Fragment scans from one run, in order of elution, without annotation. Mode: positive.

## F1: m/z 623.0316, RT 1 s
Trace [<10%]:
289.944, 331.955, 351.957, 395.969, 541.010
Minor [10-30%]:
393.969, 413.975, 415.973, 455.987, 475.994
Major [30-70%]:
477.989, 558.016
Dominant [>70%]:
540.006, 623.031

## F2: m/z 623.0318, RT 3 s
Trace [<10%]:
269.940, 351.955, 395.968
Minor [10-30%]:
331.955, 393.968, 413.981, 415.970, 455.987, 475.994, 541.010, 558.017
Major [30-70%]:
477.988
Dominant [>70%]:
540.005, 623.033

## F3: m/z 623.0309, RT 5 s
Trace [<10%]:
289.944, 331.954, 351.958, 353.956, 413.978
Minor [10-30%]:
393.971, 415.971, 455.987, 475.996, 541.007, 558.016
Major [30-70%]:
477.987
Dominant [>70%]:
540.006, 623.032

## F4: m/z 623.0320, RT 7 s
Trace [<10%]:
331.953, 351.950, 373.970, 457.988, 541.010
Minor [10-30%]:
393.968, 413.978, 415.973, 455.987, 475.993
Major [30-70%]:
477.987, 558.016
Dominant [>70%]:
540.006, 623.032

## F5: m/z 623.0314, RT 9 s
Trace [<10%]:
329.960, 331.954, 351.962, 413.971, 457.989
Minor [10-30%]:
393.971, 415.975, 455.987, 475.996, 541.010, 558.019
Major [30-70%]:
477.987
Dominant [>70%]:
540.005, 623.033

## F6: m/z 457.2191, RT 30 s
Trace [<10%]:
119.072, 131.073, 177.066, 182.103, 196.081, 214.086, 245.093
Minor [10-30%]:
132.055, 166.066
Major [30-70%]:
181.097, 213.087
Dominant [>70%]:
165.066, 195.076

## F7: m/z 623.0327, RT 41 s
Trace [<10%]:
290.926, 331.952, 351.960, 457.977, 541.005
Minor [10-30%]:
393.970, 413.978, 415.972, 455.986, 475.995, 477.990, 558.016
Dominant [>70%]:
540.007, 623.033

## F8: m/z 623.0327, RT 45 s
Trace [<10%]:
269.937, 289.945, 331.958, 457.983
Minor [10-30%]:
393.971, 413.979, 415.975, 455.986, 475.994, 541.008
Major [30-70%]:
477.989, 558.015
Dominant [>70%]:
540.006, 623.033

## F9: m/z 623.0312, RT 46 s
Trace [<10%]:
287.947, 331.951, 395.966, 541.005
Minor [10-30%]:
351.959, 393.969, 413.978, 415.975, 455.992, 475.993, 558.018
Major [30-70%]:
477.989
Dominant [>70%]:
540.007, 623.032

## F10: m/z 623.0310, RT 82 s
Trace [<10%]:
289.945, 331.956, 351.961, 457.985, 475.996
Minor [10-30%]:
393.969, 413.978, 415.973, 455.987, 541.007, 558.019
Major [30-70%]:
477.988
Dominant [>70%]:
540.007, 623.030

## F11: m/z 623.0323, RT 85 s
Trace [<10%]:
289.942, 329.955, 331.954, 455.986, 457.988
Minor [10-30%]:
393.973, 413.975, 415.975, 475.990, 477.986, 541.010
Major [30-70%]:
558.018
Dominant [>70%]:
540.007, 623.032

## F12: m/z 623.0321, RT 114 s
Trace [<10%]:
289.942, 351.961, 353.958, 413.974, 478.982
Minor [10-30%]:
393.968, 415.974, 455.988, 475.994, 541.013, 558.018
Major [30-70%]:
477.991
Dominant [>70%]:
540.006, 623.032

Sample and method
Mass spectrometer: impact HD
Preparation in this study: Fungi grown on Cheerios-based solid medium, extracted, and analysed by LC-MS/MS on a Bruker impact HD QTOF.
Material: fungal culture extract
Medium: Cheerios-based medium
Run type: medium control
Dataset: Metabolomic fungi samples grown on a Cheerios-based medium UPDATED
